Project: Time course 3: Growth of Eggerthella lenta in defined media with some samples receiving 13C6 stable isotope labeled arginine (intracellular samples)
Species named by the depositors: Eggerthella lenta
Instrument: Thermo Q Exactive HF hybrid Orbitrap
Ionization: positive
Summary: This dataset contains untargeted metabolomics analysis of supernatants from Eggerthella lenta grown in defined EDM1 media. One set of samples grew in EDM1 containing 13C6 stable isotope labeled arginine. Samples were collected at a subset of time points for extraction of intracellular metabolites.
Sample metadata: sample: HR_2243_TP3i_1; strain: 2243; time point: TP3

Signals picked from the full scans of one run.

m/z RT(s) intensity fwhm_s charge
75.0627 113 5.2e4 4 -
258.2792 113 1.1e5 2 -
178.0354 113 5.3e4 24 -
164.1072 113 4.3e4 8 -
121.0887 114 7.3e4 6 -
110.5219 114 5.7e4 11 -
107.0731 115 1.0e5 5 -
181.1701 115 6.1e4 28 -
313.1437 115 5.5e4 33 -
432.2810 115 2.1e5 7 1
144.9761 115 1.4e5 20 -
248.1487 115 1.4e5 11 -
400.8227 115 8.8e4 6 -
219.0483 115 5.5e4 20 -
140.9668 116 6.5e4 9 -
122.1024 116 2.6e5 6 -
184.5400 116 5.7e4 17 -
309.8955 116 4.5e4 9 -
214.1465 117 3.0e5 30 -
141.9891 117 8.6e4 14 -
196.2198 117 7.4e4 23 -
90.5071 117 6.0e4 12 -
98.0138 117 5.0e4 9 -
153.1389 117 4.7e4 11 -
230.2479 118 3.6e5 2 -
198.1769 118 3.1e5 9 -
182.9762 118 2.7e5 71 -
182.9761 118 2.6e5 20 -
214.0297 118 2.5e5 12 -
180.1020 118 1.5e5 4 -
341.0987 118 1.3e5 4 -
214.0603 118 9.2e4 12 -
182.9698 118 8.4e4 5 -
187.9813 118 6.8e4 4 -
139.9602 118 4.9e4 6 -
95.0857 118 4.2e4 4 -
196.1836 118 8.5e4 14 -
476.3072 120 2.1e5 6 1
196.1803 120 2.1e5 27 -
96.9611 120 1.5e5 43 -
214.1263 120 6.3e4 9 -
260.1511 120 5.4e4 5 -
97.9724 120 5.2e4 4 -
247.2169 120 4.4e4 3 -
182.0221 120 4.2e4 5 -
119.9753 120 4.2e4 7 -
128.9631 120 4.2e4 6 -
227.1756 120 3.2e5 8 -
125.0711 120 2.2e5 54 -
144.9890 120 1.3e5 24 -
208.1543 120 7.5e4 15 -
99.9692 120 6.7e4 3 -
337.1213 120 5.4e4 11 -
314.0147 120 5.4e4 9 -
516.3021 120 4.8e4 2 -
434.8219 120 4.5e4 5 -
224.2008 121 2.7e5 345 -
214.9768 121 1.2e5 5 -
213.2080 121 1.2e5 4 -
214.0556 121 9.0e4 19 -
198.1961 121 8.9e4 22 -
330.3007 121 8.9e4 3 -
140.9667 121 7.7e4 7 -
449.8144 121 5.4e4 9 -
432.2390 121 4.7e4 6 -
99.0136 121 7.6e4 8 -
206.0669 122 4.8e4 28 -
234.1153 122 5.7e4 67 -
363.7900 123 9.5e4 11 -
300.9150 123 7.8e4 6 -
342.3367 123 7.7e4 3 -
99.9481 123 6.2e4 13 -
218.0911 123 5.6e4 24 -
316.3211 123 4.8e4 6 -
232.1369 123 6.4e5 11 1
176.9597 123 3.0e5 7 -
197.9801 123 2.8e5 7 -
297.9175 123 1.2e5 10 -
198.9787 123 1.2e5 7 -
196.1521 123 8.5e4 23 -
156.9536 123 7.4e4 7 -
153.1389 123 5.3e4 13 -
237.2323 123 4.1e4 9 -
241.0025 124 1.8e5 5 -
520.3338 124 1.3e5 5 -
217.0981 124 7.7e4 88 -
306.2910 124 4.1e4 6 -
130.9666 125 4.0e5 8 -
276.8972 125 2.0e5 8 -
203.9710 125 1.9e5 6 -
301.9133 125 1.3e5 8 -
404.8167 125 1.2e5 12 -
153.9826 125 8.2e4 8 -
302.3057 125 7.5e4 4 -
157.9522 125 6.2e4 5 -
130.0501 125 5.7e4 25 -
181.0150 125 4.3e4 18 -
214.0316 125 3.0e5 13 -
198.1769 125 2.7e5 9 -
258.8860 125 2.3e5 7 -
214.1505 125 2.1e5 11 -
316.9029 125 2.0e5 6 -
144.9756 125 1.3e5 13 -
275.8766 125 1.1e5 6 -
160.0429 125 6.7e4 7 -
99.9693 125 6.4e4 7 -
219.0480 125 5.9e4 6 -
184.5398 125 4.8e4 5 -
460.2699 125 4.6e4 11 -
228.0083 126 5.8e4 25 -
197.1676 126 9.4e4 19 -
160.9495 126 8.0e4 7 -
223.0544 126 5.5e4 7 -
314.3054 126 5.2e4 2 -
298.9161 126 4.9e4 6 -
302.2693 127 3.3e5 7 1
214.1245 127 1.0e5 5 -
131.1626 127 9.6e4 12 -
190.1231 127 7.9e4 11 -
148.0971 127 5.3e4 7 -
152.1436 127 4.5e4 7 -
313.9057 127 4.4e4 7 -
134.0813 128 1.0e5 4 -
564.3595 128 7.6e4 7 -
145.0973 128 3.1e5 8 -
214.1191 128 1.2e5 9 -
196.1560 128 9.2e4 13 -
218.1537 128 7.7e4 17 -
435.8200 128 6.8e4 33 -
214.1308 128 6.7e4 12 -
106.0864 128 4.2e4 3 -
100.0777 128 4.2e4 2 -
233.1221 130 6.6e4 32 -
168.9199 130 4.3e4 10 -
274.2744 130 2.7e5 5 1
286.2127 130 1.8e5 16 -
369.3847 130 1.4e5 3 -
210.1487 130 4.7e4 4 -
141.9898 131 7.4e4 24 -
200.0744 131 6.0e4 25 -
114.9353 131 4.8e4 34 -
608.3854 132 6.5e4 5 -
341.2439 132 5.4e4 5 -
97.9652 132 5.3e4 10 -
366.7983 132 5.2e4 15 -
214.2048 132 4.9e4 25 -
260.1511 132 4.6e4 6 -
449.8145 132 4.5e4 14 -
135.1018 132 4.2e4 6 -
214.9775 133 7.2e4 5 -
184.5400 133 4.7e4 14 -
214.0464 133 4.3e4 5 -
121.9663 133 6.6e5 83 -
215.1047 133 1.0e5 6 -
182.9978 133 1.0e5 22 -
213.2075 133 7.0e4 5 -
140.9668 133 6.3e4 6 -
146.0272 133 6.3e4 6 -
141.9910 133 6.2e4 7 -
432.2387 133 5.0e4 3 -
214.1123 133 2.3e5 20 -
158.1654 133 1.7e5 65 -
218.1218 133 1.3e5 7 -
124.0759 133 1.2e5 13 -
196.1895 133 6.2e4 7 -
106.0500 133 6.2e4 6 -
99.9692 133 5.9e4 9 -
228.2321 133 5.2e4 38 -
200.2371 133 5.0e4 18 -
154.1228 134 5.1e4 43 -
309.8955 134 4.2e4 8 -
196.2211 135 7.5e4 17 -
174.1854 135 3.3e5 4 -
316.3214 135 7.7e4 8 -
111.5213 135 4.8e4 2 -
152.1072 135 4.5e4 9 -
345.0365 135 4.1e4 7 -
99.0138 136 7.6e4 4 -
198.1740 136 5.4e4 3 -
343.2122 136 4.8e4 7 -
272.9029 136 4.7e4 28 -
196.1836 137 9.6e4 17 -
72.0811 138 6.4e5 5 -
214.1447 138 2.5e5 10 -
215.1047 138 9.8e4 6 -
214.9774 138 7.9e4 6 -
140.9666 138 6.9e4 3 -
115.9795 138 5.9e4 29 -
99.9691 138 5.7e4 7 -
431.8242 138 5.5e4 45 -
97.9729 138 4.2e4 2 -
141.9536 139 2.2e5 10 -
198.1769 140 2.8e5 9 -
214.1158 140 1.7e5 15 -
430.3893 140 1.1e5 4 -
299.3061 140 1.0e5 13 -
197.1681 140 1.0e5 27 -
144.9770 140 8.1e4 9 -
273.2538 140 7.0e4 13 -
130.0501 140 4.6e4 16 -
